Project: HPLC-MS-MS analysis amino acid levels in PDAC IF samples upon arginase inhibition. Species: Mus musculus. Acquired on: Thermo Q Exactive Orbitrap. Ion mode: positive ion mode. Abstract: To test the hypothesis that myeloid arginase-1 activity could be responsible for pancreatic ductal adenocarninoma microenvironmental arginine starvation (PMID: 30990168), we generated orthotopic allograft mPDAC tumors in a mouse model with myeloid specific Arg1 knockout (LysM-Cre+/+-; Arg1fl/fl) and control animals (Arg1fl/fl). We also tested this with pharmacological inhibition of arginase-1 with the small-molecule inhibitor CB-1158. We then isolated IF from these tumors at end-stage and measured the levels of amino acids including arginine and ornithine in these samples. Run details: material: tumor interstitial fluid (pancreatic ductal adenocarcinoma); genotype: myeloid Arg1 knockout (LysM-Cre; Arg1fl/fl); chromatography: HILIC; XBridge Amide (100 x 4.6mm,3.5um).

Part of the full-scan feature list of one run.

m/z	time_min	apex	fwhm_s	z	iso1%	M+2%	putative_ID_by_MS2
81.045	7.65	1.4e6	11	-	-	-
222.005	7.65	1.4e6	24	-	-	-
262.165	7.65	1.1e6	10	1	14	-
165.051	7.65	1.0e6	33	-	-	-
158.117	7.65	6.8e5	7	-	-	-
156.072	7.67	3.4e7	10	-	-	-
150.058	7.67	2.0e7	10	1	5	4	Methionine, C5H11NO2S [M+H]+
136.940	7.67	3.0e6	23	-	-	-
284.098	7.67	1.6e6	8	1	12	-
155.069	7.67	1.5e6	10	-	-	-
158.068	7.67	1.4e6	10	-	-	-
122.097	7.67	1.3e6	24	-	-	-
162.076	7.67	1.1e6	10	1	7	-
216.010	7.67	9.0e5	10	-	-	-
202.969	7.67	7.5e5	20	-	-	-
176.139	7.69	5.2e7	15	1	7	-
118.081	7.69	2.1e6	6	-	-	-
118.083	7.69	1.8e6	11	-	-	-
320.301	7.71	7.6e5	10	1	18	-
118.086	7.74	3.0e8	14	1	0	-
156.042	7.74	5.1e7	11	1	5	7
140.068	7.74	3.8e7	11	1	5	-
119.089	7.74	1.5e7	14	1	2	1
257.147	7.74	4.7e6	9	1	9	-
273.121	7.74	3.2e6	9	1	11	7
235.165	7.74	3.1e6	9	1	9	-
263.244	7.74	6.8e5	13	1	15	-
104.107	7.76	5.4e6	4	-	-	-
144.102	7.79	3.6e6	11	1	7	-
321.201	7.79	2.7e6	9	1	13	-
241.049	7.79	2.3e6	31	-	-	-
104.992	7.79	1.9e6	8	1	3	-
204.112	7.79	1.1e6	6	-	-	-
218.943	7.79	7.3e5	20	-	-	-
72.081	7.79	7.2e5	35	-	-	-
202.155	7.79	7.1e5	13	1	10	36
226.105	7.81	9.4e6	8	1	10	-
242.079	7.81	8.9e6	8	1	8	6
120.966	7.81	2.1e6	23	-	-	-
140.002	7.81	1.2e6	33	1	6	-
189.987	7.81	7.2e5	8	-	-	-
204.123	7.84	1.8e8	10	1	10	1	C9H18NO4+
221.186	7.84	1.8e7	8	1	9	-
124.100	7.86	1.3e7	5	-	-	-
178.024	7.86	7.4e5	7	-	-	-
307.222	7.86	6.6e5	8	1	14	-
192.108	7.88	1.8e7	11	-	-	-
182.081	7.88	1.3e7	11	1	9	1	C9H12NO3+
248.149	7.88	3.2e6	10	1	11	-
174.085	7.88	1.2e6	11	-	-	-
191.105	7.88	1.1e6	11	-	-	-
145.099	7.88	1.1e6	10	-	-	-
169.986	7.88	1.0e6	9	-	-	-
165.054	7.88	1.0e6	11	1	9	-
136.075	7.88	9.4e5	11	-	-	-
104.107	7.90	2.2e8	7	-	-	-
72.081	7.90	4.5e6	7	1	4	-
185.959	7.90	2.2e6	7	-	-	-
148.097	7.90	1.3e6	13	1	7	-
201.933	7.90	1.0e6	9	-	-	-
243.183	7.90	9.9e5	13	1	9	36
126.022	7.93	2.0e8	4	-	-	-
138.055	7.93	1.5e6	11	-	-	-
246.022	7.93	8.3e5	17	1	8	-
124.100	7.95	2.0e7	9	-	-	-
148.004	7.95	1.0e7	17	1	3	4
163.978	7.95	8.1e6	17	-	-	-
77.091	7.95	1.8e6	10	-	-	-
249.114	7.95	1.2e6	9	-	-	-
414.007	7.95	1.2e6	14	1	9	-
493.129	7.95	7.5e5	9	-	-	-
123.097	7.95	6.8e5	11	-	-	-
273.018	7.95	6.6e5	16	-	-	-
108.011	7.98	1.6e6	7	-	-	-
126.022	8.02	4.9e8	11	1	0	5
104.107	8.02	2.6e8	11	1	5	-	C5H14NO [M]+
251.036	8.02	3.9e7	11	1	3	8
143.048	8.02	2.8e7	11	1	2	4
167.048	8.02	1.6e7	10	1	4	4
122.084	8.02	1.4e7	4	-	-	-
376.050	8.02	1.3e7	8	1	6	12
127.025	8.02	1.1e7	11	-	-	-
127.021	8.02	3.6e6	11	-	-	-
393.077	8.02	2.6e6	8	1	6	9
398.032	8.02	1.8e6	14	-	-	-
105.104	8.02	8.9e5	34	-	-	-
130.086	8.05	1.9e6	5	-	-	-
126.017	8.07	2.4e6	14	-	-	-
104.103	8.07	1.4e6	16	-	-	-
241.085	8.12	2.3e6	10	1	8	-
104.103	8.12	2.1e6	27	-	-	-
247.099	8.12	9.8e5	9	-	-	-
116.070	8.14	1.4e8	11	1	6	-	C5H10NO2+
122.084	8.14	6.1e7	11	-	-	-
132.102	8.14	7.9e6	43	-	-	-	C6H14NO2+
70.065	8.14	5.2e6	11	1	4	-
130.086	8.14	4.1e6	7	1	6	-
247.057	8.14	2.0e6	9	1	7	-
121.081	8.14	1.9e6	11	-	-	-
75.076	8.14	1.7e6	11	-	-	-
81.045	8.14	1.3e6	24	-	-	-
104.107	8.17	2.5e8	21	-	-	-	C5H14NO [M]+
83.060	8.19	5.2e6	17	-	-	-
355.109	8.19	7.0e5	10	1	16	10
230.095	8.24	2.8e7	11	1	9	4
81.045	8.24	1.3e6	5	-	-	-
186.106	8.24	9.1e5	11	1	9	-
268.051	8.26	1.6e7	11	1	8	8
252.077	8.26	7.9e6	10	1	8	4
122.081	8.41	4.5e6	16	1	4	-
146.165	8.41	2.9e6	20	1	7	-
241.154	8.41	1.7e6	32	1	11	-
81.045	8.41	1.4e6	12	-	-	-
310.113	8.41	1.1e6	10	1	12	-
203.223	8.41	8.7e5	26	1	11	-
90.055	8.43	7.5e6	6	-	-	-
132.066	8.43	3.8e6	5	-	-	-
94.062	8.43	8.2e5	4	-	-	-
120.966	8.43	7.2e5	14	-	-	-
110.027	8.45	7.9e6	7	1	2	4
83.060	8.45	5.2e6	13	-	-	-
175.107	8.45	1.4e6	11	-	-	-
136.940	8.45	8.2e5	13	-	-	-
104.992	8.45	7.7e5	17	-	-	-
132.077	8.48	9.4e7	4	-	-	-
146.081	8.48	1.1e6	14	1	7	-
184.094	8.50	3.8e6	10	1	6	-
200.068	8.50	3.2e6	10	1	8	7
162.112	8.52	2.9e8	14	1	7	-	C7H16NO3+
132.071	8.52	1.4e6	11	-	-	-
163.109	8.52	9.8e5	13	-	-	-
90.055	8.55	4.1e7	4	1	3	-
170.032	8.55	1.1e7	9	1	4	7
154.058	8.55	9.6e6	10	1	4	-
94.062	8.55	5.2e6	11	-	-	-
265.212	8.55	1.0e6	10	1	13	-
132.077	8.57	3.5e8	13	1	0	-
90.055	8.57	4.2e7	13	1	3	-
263.146	8.57	1.7e7	11	1	7	1
133.080	8.57	1.5e7	14	1	9	-
133.074	8.57	3.9e6	13	1	4	-
162.107	8.57	2.3e6	9	-	-	-
136.048	8.57	1.9e6	10	-	-	-
323.217	8.57	1.3e6	9	1	15	-
162.102	8.57	8.0e5	7	-	-	-
131.081	8.57	6.8e5	14	-	-	-
105.110	8.62	2.3e6	14	-	-	-
132.082	8.62	2.1e6	13	-	-	-
389.179	8.64	2.9e7	8	1	11	2
280.092	8.64	2.0e7	13	1	7	1
125.076	8.64	8.0e6	13	-	-	-
83.060	8.64	5.6e6	6	-	-	-
308.090	8.64	2.8e6	10	1	13	-
74.060	8.64	1.2e6	61	-	-	-
326.107	8.64	1.2e6	11	1	13	-
84.044	8.64	1.2e6	4	-	-	-
148.053	8.64	8.7e5	10	-	-	-
419.215	8.64	8.6e5	8	-	-	-
132.083	8.64	8.2e5	13	-	-	-
190.130	8.64	7.7e5	16	-	-	-
296.065	8.67	2.5e7	14	1	8	6
120.065	8.67	1.5e7	11	1	5	-	C4H10NO3+
258.121	8.67	1.4e6	16	-	-	-
118.061	8.69	5.1e6	6	-	-	-
76.039	8.69	2.2e6	4	-	-	-
229.154	8.69	1.4e6	14	1	11	-
184.073	8.69	8.9e5	14	-	-	-
258.110	8.71	4.4e8	13	1	9	1	C8H21NO6P+
148.060	8.71	2.2e8	11	1	6	1	glutamic acid, C5H9NO4 [M+H]+
154.074	8.71	1.0e7	11	-	-	-
316.163	8.71	4.8e6	11	1	9	-
84.044	8.71	2.9e6	6	1	4	-
102.055	8.71	2.7e6	11	1	5	-
172.067	8.71	1.0e6	13	-	-	-
90.091	8.71	9.4e5	23	-	-	-
136.064	8.71	8.5e5	11	-	-	-
149.057	8.71	7.9e5	10	-	-	-
124.999	8.71	7.3e5	11	-	-	-
64.526	8.71	6.8e5	13	-	-	-
375.163	8.74	8.3e5	10	-	-	-
76.076	8.76	9.3e6	4	-	-	-
207.145	8.76	1.2e6	9	1	6	-
118.061	8.79	1.2e7	7	1	3	-
333.178	8.79	3.7e6	7	1	11	-
76.039	8.81	7.2e6	14	1	2	-
162.076	8.81	4.8e6	12	1	5	-
116.071	8.81	4.4e6	19	-	-	-	C5H10NO2+
118.086	8.81	2.8e6	6	-	-	-
473.165	8.81	6.9e5	9	-	-	-
104.070	8.83	5.4e6	13	1	4	-
137.071	8.83	5.1e6	33	1	6	-
171.076	8.83	3.0e6	17	1	8	-
147.076	8.86	1.8e8	13	1	6	1	C5H10N2O3 [M+H]+
130.050	8.86	7.4e7	16	1	5	-
134.045	8.86	1.3e7	12	1	4	-	C4H7NO4 [M+H]+
114.066	8.86	3.9e6	24	-	-	-
169.058	8.86	2.0e6	13	1	4	-
139.055	8.86	1.6e6	12	-	-	-
148.073	8.86	1.4e6	13	1	4	-
151.144	8.88	7.8e7	14	1	6	-
216.063	8.88	4.3e7	14	1	5	1
146.117	8.88	4.1e7	16	1	7	-
76.076	8.88	4.1e7	9	1	3	-
348.070	8.88	4.4e6	19	1	10	2
238.045	8.88	2.6e6	13	1	6	-
185.032	8.88	2.4e6	12	1	5	7
254.019	8.88	2.2e6	14	1	6	8
139.119	8.88	1.8e6	32	-	-	-
198.052	8.88	1.6e6	14	1	8	-
362.131	8.88	1.5e6	10	1	12	-
101.071	8.88	1.0e6	16	-	-	-
205.129	8.88	7.2e5	10	-	-	-
431.118	8.91	1.4e6	10	1	12	-
76.076	8.93	4.4e7	11	1	3	-
131.053	8.93	3.4e6	12	-	-	-
156.077	8.96	2.8e7	7	-	-	-
114.066	8.96	3.6e6	26	-	-	-
257.932	8.96	6.8e5	11	-	-	-
123.055	8.98	9.5e5	145	-	-	-
396.175	8.98	7.4e5	10	-	-	-
173.021	9.00	3.5e6	15	1	3	-
159.076	9.00	3.0e6	13	1	4	5
110.071	9.00	9.0e5	15	1	7	-
205.082	9.00	8.9e5	12	1	9	-
156.077	9.03	3.1e7	9	1	6	1	histidine, C6H9N3O2 [M+H]+
165.088	9.03	2.7e7	15	-	-	-
133.061	9.03	1.3e7	12	1	5	1
110.057	9.03	2.0e6	9	-	-	-
160.133	9.05	2.9e8	12	1	9	-
181.119	9.05	9.9e7	13	1	1	1
164.093	9.05	2.3e7	13	1	1	1
176.103	9.05	1.3e7	13	1	6	1
203.101	9.05	5.6e6	12	-	-	-
180.116	9.05	3.0e6	12	-	-	-
118.079	9.05	1.3e6	15	-	-	-
361.231	9.05	1.2e6	10	-	-	-
182.116	9.05	1.1e6	13	-	-	-
120.103	9.05	7.2e5	9	-	-	-
198.085	9.05	7.0e5	10	-	-	-
106.050	9.07	5.0e6	12	1	3	-
170.092	9.07	4.2e6	12	1	7	-
161.130	9.07	1.0e6	12	1	7	9
117.084	9.07	9.9e5	13	-	-	-
219.075	9.10	1.2e7	14	1	1	6
76.039	9.10	1.3e6	15	-	-	-
365.105	9.10	7.6e5	10	1	10	-
360.149	9.12	3.0e6	12	1	12	3
79.990	9.12	2.9e6	7	-	-	-
214.058	9.12	1.5e6	14	1	7	-
325.042	9.12	7.1e5	15	-	-	-
247.166	9.15	1.1e6	36	1	15	-
104.107	9.17	1.7e7	9	-	-	-
146.165	9.17	5.0e6	9	1	8	-
158.165	9.17	1.1e6	10	1	8	-
203.223	9.17	1.1e6	9	1	9	-
381.079	9.20	2.0e6	13	1	14	6
198.089	9.24	2.1e6	7	1	6	6
296.065	9.27	1.6e6	7	1	9	11
212.842	9.27	1.4e6	9	-	-	-
479.055	9.27	1.4e6	10	1	17	16
174.886	9.27	1.1e6	10	-	-	-
248.932	9.27	1.1e6	13	-	-	-
136.940	9.29	1.5e8	7	1	3	-
94.930	9.32	6.3e6	17	-	-	-
62.060	9.32	7.8e5	28	-	-	-
96.928	9.34	8.5e5	15	-	-	-
176.875	9.37	1.5e7	15	1	1	21
114.893	9.37	1.1e6	17	-	-	-
112.896	9.39	3.6e6	19	-	-	-
290.883	9.39	3.1e6	13	1	4	26
334.873	9.39	1.2e6	12	1	4	30
318.878	9.39	1.2e6	13	1	5	29
308.849	9.39	1.1e6	12	-	-	-
136.940	9.41	2.1e8	13	1	2	15
234.917	9.41	1.1e8	15	1	4	22
332.894	9.41	5.6e7	12	1	6	28
79.990	9.41	1.7e7	23	-	-	-
430.870	9.41	1.4e7	12	1	9	33
166.951	9.41	3.3e6	17	1	4	15
372.829	9.41	1.9e6	12	1	5	32
81.988	9.41	1.7e6	24	-	-	-
238.913	9.41	1.5e6	15	1	6	-
336.889	9.41	1.5e6	12	1	8	-
122.924	9.41	1.3e6	17	-	-	-
220.901	9.41	9.3e5	13	-	-	-
434.867	9.41	6.7e5	12	1	11	-
140.936	9.44	1.0e6	19	-	-	-
64.016	9.46	4.2e6	4	-	-	-
136.936	9.46	1.3e6	16	-	-	-
356.855	9.46	1.0e6	9	-	-	-
414.896	9.49	1.3e7	10	1	8	29
104.992	9.49	7.3e6	4	-	-	-
274.909	9.49	2.2e6	10	1	4	20
292.875	9.49	6.9e5	7	-	-	-
218.943	9.51	7.9e7	11	1	4	15
316.920	9.51	4.3e7	10	1	6	21
160.901	9.51	6.5e6	11	1	1	11
496.900	9.51	5.2e6	7	1	7	9
340.881	9.51	1.5e6	7	-	-	-
126.102	9.51	8.7e5	34	-	-	-
302.904	9.51	7.0e5	10	-	-	-
398.922	9.54	1.8e7	9	1	8	20
480.926	9.54	8.4e6	9	1	12	22
258.936	9.54	2.2e6	11	1	5	12
78.956	9.54	1.6e6	7	-	-	-
300.946	9.56	5.8e7	11	1	7	13
120.966	9.56	5.4e7	18	1	2	8
64.016	9.56	2.5e7	4	-	-	-
324.907	9.56	2.1e6	10	1	6	14
161.993	9.56	1.5e6	17	-	-	-
150.977	9.56	1.1e6	17	-	-	-
180.987	9.56	9.3e5	16	-	-	-
286.930	9.56	8.4e5	11	-	-	-
96.922	9.56	7.2e5	18	-	-	-
382.949	9.58	2.5e7	11	1	8	14
464.952	9.58	1.3e7	11	1	12	13
406.910	9.58	8.7e5	10	1	9	14
202.969	9.61	8.3e7	20	1	4	7
144.927	9.61	5.2e6	18	-	-	-
104.992	9.63	1.4e8	7	-	-	-
284.972	9.63	9.2e7	18	1	6	7
366.975	9.63	3.9e7	20	1	8	6
64.016	9.63	3.8e7	7	-	-	-
242.962	9.63	3.1e6	20	1	5	6
270.956	9.63	1.3e6	18	1	7	10
390.936	9.63	1.2e6	18	-	-	-
260.928	9.63	8.8e5	20	-	-	-
448.978	9.65	2.2e7	18	1	11	7
308.933	9.65	3.0e6	18	1	7	6
62.982	9.65	6.7e5	10	-	-	-
135.003	9.70	3.0e6	42	-	-	-
172.980	9.70	9.3e5	37	-	-	-
64.016	9.75	5.0e7	6	1	2	-
187.004	9.75	1.4e6	18	-	-	-
269.013	9.75	1.1e6	23	-	-	-
106.996	9.75	8.2e5	40	-	-	-
254.983	9.77	2.7e6	34	1	7	-
228.022	9.77	2.6e6	25	1	6	-
299.008	9.77	7.6e5	32	-	-	-
186.995	9.79	2.3e8	38	1	4	1
268.998	9.79	1.9e8	35	1	7	1
351.001	9.79	7.2e7	32	1	8	2
433.004	9.79	4.3e7	32	1	11	2
146.019	9.79	3.6e7	42	1	4	-
336.985	9.79	8.1e5	34	-	-	-
104.992	9.82	2.0e8	15	1	2	-
64.016	9.82	5.0e7	9	-	-	-
165.013	9.82	2.7e6	42	-	-	-
82.026	9.82	7.8e5	48	-	-	-
186.988	9.84	1.5e6	38	-	-	-
186.984	9.84	6.8e5	35	-	-	-
90.977	9.86	7.3e5	39	-	-	-
186.992	9.89	3.5e6	38	-	-	-
104.992	9.96	1.8e8	10	-	-	-
268.986	9.96	1.3e6	32	-	-	-
244.954	9.98	1.7e6	39	-	-	-
104.996	10.00	9.8e5	24	-	-	-
326.957	10.05	7.5e5	37	-	-	-
64.016	10.07	3.9e7	6	-	-	-
105.042	10.07	1.9e7	11	-	-	-
123.055	10.10	8.2e5	84	-	-	-
371.978	10.10	7.7e5	25	-	-	-
64.016	10.12	3.6e7	9	-	-	-
456.965	10.12	1.3e6	41	1	12	-
289.975	10.12	1.1e6	27	-	-	-
62.982	10.14	1.5e6	11	-	-	-
374.962	10.19	3.4e6	41	1	8	-
226.988	10.22	8.5e6	44	1	4	1
292.959	10.22	6.9e6	42	1	6	-
207.972	10.22	2.1e6	31	-	-	-
164.930	10.22	1.4e6	40	-	-	-
270.977	10.22	1.1e6	31	-	-	-
80.948	10.22	9.8e5	53	-	-	-
164.008	10.24	3.2e6	18	-	-	-
104.107	10.24	1.8e6	17	-	-	-
90.055	10.24	1.7e6	14	-	-	-
142.948	10.24	1.3e6	41	-	-	-
128.953	10.26	1.7e7	27	1	1	-
185.990	10.26	3.4e6	33	-	-	-
62.982	10.26	2.3e6	17	-	-	-
250.949	10.26	1.1e6	16	1	4	-
106.971	10.29	1.0e6	26	-	-	-
205.035	10.31	7.0e5	30	-	-	-
144.927	10.36	5.4e6	22	-	-	-
164.008	10.36	3.4e6	21	-	-	-
222.005	10.36	8.1e5	59	-	-	-
210.956	10.36	7.2e5	16	-	-	-
262.981	10.36	6.8e5	30	1	7	-
78.956	10.38	1.7e6	25	-	-	-
228.037	10.38	1.3e6	16	1	5	-
160.901	10.38	9.1e5	25	-	-	-
201.964	10.38	7.3e5	38	-	-	-
310.040	10.38	7.2e5	13	1	7	-
288.058	10.38	6.9e5	16	1	9	-
203.223	10.41	1.4e6	45	1	10	-
112.087	10.43	9.7e6	13	1	5	-
64.016	10.46	1.3e7	12	-	-	-
83.060	10.46	3.7e6	7	-	-	-
206.055	10.48	8.2e6	44	1	5	1
142.026	10.48	7.9e6	57	-	-	-
